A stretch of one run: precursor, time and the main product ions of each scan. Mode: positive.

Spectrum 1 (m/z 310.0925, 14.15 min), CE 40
88.059:999
135.067:848
86.052:707
76.040:661
85.049:645
279.254:612
310.094:559
76.022:477
131.053:412
179.049:381
84.045:378
108.145:346
50.967:342
157.074:341
186.934:336

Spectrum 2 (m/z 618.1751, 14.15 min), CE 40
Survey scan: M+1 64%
618.174:999
133.849:206
236.060:204
177.032:194
231.043:181
279.258:179
484.121:177
543.562:150
110.973:142
186.954:138
97.010:131
63.987:127

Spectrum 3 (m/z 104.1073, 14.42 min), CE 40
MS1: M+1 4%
104.107:999
60.082:390
58.066:52
74.094:18
71.916:17

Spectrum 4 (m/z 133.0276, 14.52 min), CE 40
112.985:999
63.084:859

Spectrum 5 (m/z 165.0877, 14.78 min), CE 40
118.079:999
165.088:374
89.068:155
102.071:82
88.060:75

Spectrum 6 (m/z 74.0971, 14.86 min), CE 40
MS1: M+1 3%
74.097:999
53.378:27
63.604:25

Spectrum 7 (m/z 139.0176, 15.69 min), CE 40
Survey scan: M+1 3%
92.111:999
133.844:955
121.040:767

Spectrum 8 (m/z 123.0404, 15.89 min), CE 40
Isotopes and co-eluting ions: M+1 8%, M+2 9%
118.035:999
100.025:810
63.910:171
72.009:165

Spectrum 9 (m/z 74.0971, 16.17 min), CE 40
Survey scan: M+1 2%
74.097:999
71.922:29
71.102:26
71.107:23

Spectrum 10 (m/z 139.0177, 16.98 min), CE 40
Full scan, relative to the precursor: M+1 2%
121.039:999
56.965:701
64.007:541
90.898:533
92.111:523
63.980:466

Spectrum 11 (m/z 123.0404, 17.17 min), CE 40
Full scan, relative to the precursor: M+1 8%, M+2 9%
100.025:999
118.035:724
102.122:130

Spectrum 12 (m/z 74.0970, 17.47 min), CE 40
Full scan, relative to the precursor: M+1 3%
74.097:999
70.347:25

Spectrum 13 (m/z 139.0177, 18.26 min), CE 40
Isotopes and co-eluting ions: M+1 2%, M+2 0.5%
121.040:999
113.667:958
135.543:953
133.492:933
92.111:854

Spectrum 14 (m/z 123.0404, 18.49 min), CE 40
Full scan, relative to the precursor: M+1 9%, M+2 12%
100.025:999
118.035:966
80.050:213

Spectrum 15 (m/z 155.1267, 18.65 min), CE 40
90.095:999
137.103:397
155.128:101
60.044:91
108.858:85

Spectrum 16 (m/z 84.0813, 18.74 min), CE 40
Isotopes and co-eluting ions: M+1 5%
84.081:999
56.050:260
67.055:42
63.996:38

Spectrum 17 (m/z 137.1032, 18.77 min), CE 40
90.095:999
137.103:240
92.414:92
78.271:82
75.613:80
77.857:75
113.501:73

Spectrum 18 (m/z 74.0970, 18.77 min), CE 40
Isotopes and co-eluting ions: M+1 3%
74.097:999
62.657:37
66.257:28
55.403:27
62.065:27

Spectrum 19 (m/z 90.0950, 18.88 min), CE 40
90.095:999
60.057:225
72.082:194
81.873:52

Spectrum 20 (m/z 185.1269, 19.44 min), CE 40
185.127:999
75.076:875
64.051:508
97.863:274
168.147:269

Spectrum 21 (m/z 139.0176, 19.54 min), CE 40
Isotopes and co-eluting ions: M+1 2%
56.965:999
72.691:580
55.594:575
58.388:521
106.251:472

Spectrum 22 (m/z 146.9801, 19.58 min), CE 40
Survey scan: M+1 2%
84.081:999
130.086:280
123.964:146
64.928:139

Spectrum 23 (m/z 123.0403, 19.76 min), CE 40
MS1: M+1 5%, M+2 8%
100.025:999
118.035:908
115.409:214
100.535:156

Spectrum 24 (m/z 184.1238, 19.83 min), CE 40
157.083:999
78.270:929
133.839:887
67.615:818

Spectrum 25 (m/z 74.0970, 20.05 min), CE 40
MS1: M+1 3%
74.097:999
58.722:25
55.474:24

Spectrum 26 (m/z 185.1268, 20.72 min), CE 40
75.076:999
185.127:750
64.051:300
122.085:255
138.105:120
167.103:82
96.875:73

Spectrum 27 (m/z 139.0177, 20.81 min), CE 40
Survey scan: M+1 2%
121.040:999
56.966:978
113.868:836
55.035:763

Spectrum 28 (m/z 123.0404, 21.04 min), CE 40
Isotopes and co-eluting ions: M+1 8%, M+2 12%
100.025:999
118.035:895
115.401:142
87.274:141
78.316:135
69.698:133
59.147:127
57.132:125
51.284:124
71.230:123
71.759:117
62.748:115

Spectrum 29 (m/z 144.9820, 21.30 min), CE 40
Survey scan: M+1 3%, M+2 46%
86.061:999
121.967:992
62.930:659
78.268:263
77.611:222
57.878:220
113.304:216
140.570:216
62.658:213
60.230:195

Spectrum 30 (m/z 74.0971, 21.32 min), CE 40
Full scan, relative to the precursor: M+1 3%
74.097:999
58.062:27
69.810:27
55.232:26

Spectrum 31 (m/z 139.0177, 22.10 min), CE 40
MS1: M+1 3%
56.966:999
92.111:977
121.040:930
73.085:598
98.069:584

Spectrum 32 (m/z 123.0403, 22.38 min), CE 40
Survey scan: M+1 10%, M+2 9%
118.035:999
100.025:891
62.946:191
66.062:164
120.118:147

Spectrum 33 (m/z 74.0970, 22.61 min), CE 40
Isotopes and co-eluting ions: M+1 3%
74.097:999
51.595:25

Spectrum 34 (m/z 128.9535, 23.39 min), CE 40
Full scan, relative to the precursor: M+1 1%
128.954:999
112.100:301
67.901:177

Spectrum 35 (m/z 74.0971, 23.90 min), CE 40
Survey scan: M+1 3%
74.097:999
63.138:27
55.173:25
60.047:24

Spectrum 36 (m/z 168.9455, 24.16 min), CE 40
128.954:999
51.292:63
115.407:62
100.370:61
92.664:60
133.840:60
78.270:52
56.868:45

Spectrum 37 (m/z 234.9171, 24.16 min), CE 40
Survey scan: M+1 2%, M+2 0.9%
128.953:999
62.982:71
157.080:59
168.879:39
53.995:38

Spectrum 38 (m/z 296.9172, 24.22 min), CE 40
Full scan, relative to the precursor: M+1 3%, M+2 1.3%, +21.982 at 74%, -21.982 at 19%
217.016:999
128.954:847
234.918:329
157.081:175
133.846:139
186.939:137
211.129:132
164.000:120

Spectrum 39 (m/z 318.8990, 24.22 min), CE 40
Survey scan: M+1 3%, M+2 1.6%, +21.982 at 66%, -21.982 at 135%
128.954:999
274.910:667
216.220:259
234.919:70
216.195:56
279.263:41
133.844:39
62.982:38
64.069:30

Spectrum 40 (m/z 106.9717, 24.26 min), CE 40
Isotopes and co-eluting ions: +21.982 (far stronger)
60.362:999
82.564:972
63.648:968
62.381:938

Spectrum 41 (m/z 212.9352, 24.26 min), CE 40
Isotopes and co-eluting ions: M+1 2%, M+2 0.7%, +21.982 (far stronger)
128.954:999
115.403:586
69.787:355
81.262:324
105.526:317
91.865:290
70.354:285

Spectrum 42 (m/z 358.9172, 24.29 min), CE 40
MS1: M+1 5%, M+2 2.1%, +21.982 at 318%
215.332:999
215.305:800
128.955:183
279.253:177
210.707:164
51.750:151
194.694:143
95.394:140

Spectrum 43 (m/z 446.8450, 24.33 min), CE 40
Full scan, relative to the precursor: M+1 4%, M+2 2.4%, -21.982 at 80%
446.846:999
128.954:928
214.757:351
340.882:157
62.982:87
358.890:49
52.027:48
181.951:40

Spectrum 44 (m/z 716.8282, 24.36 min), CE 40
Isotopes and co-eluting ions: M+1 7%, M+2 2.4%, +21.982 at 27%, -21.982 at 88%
128.954:999
486.839:966
499.829:506
530.826:436
709.391:73
292.020:59
62.982:49
157.071:45

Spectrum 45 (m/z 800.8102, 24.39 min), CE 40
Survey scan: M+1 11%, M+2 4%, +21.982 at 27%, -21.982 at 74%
552.809:999
128.953:546
583.810:95
552.719:73
614.806:63
402.320:55
63.056:50

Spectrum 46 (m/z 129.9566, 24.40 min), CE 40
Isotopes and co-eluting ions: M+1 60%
129.957:999
62.982:279
66.051:46

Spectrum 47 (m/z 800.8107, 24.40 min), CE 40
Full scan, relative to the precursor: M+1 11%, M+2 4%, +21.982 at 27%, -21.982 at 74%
552.810:999
128.954:443
133.843:55
583.810:52
186.943:46
614.808:42
226.195:42
157.074:41
303.957:41
136.026:41
226.097:40
230.162:38
248.312:37

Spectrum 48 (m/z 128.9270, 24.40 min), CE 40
62.982:999
61.974:123
56.547:76
78.661:65
120.318:63
57.602:63
88.591:61

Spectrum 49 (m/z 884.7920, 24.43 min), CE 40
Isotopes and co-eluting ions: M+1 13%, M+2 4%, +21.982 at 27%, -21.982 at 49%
128.954:999
636.789:691
592.799:642
711.324:603
133.841:379
605.789:323
279.258:306
353.414:291
558.596:286
52.069:260
229.034:247

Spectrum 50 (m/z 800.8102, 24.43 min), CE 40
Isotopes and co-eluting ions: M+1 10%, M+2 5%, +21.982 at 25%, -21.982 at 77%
552.810:999
128.954:584
711.286:82
157.080:60
279.246:58
98.088:50
86.983:45

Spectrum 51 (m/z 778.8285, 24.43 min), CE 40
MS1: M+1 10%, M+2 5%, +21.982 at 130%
486.838:999
128.954:897
530.826:659
592.828:181
711.267:153
186.940:117
100.095:109
598.965:103
671.265:102

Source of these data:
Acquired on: Thermo Q Exactive Orbitrap
Run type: medium control
Material: DMEM with 10% fetal bovine serum
Sample: chromatography: HILIC; SeQuant ZIC-pHILIC 5um polymer, 150x2.1mm; group: +DON
Project: Identifying a tryptophan derivative in hydrogen peroxide-treated cell culture medium
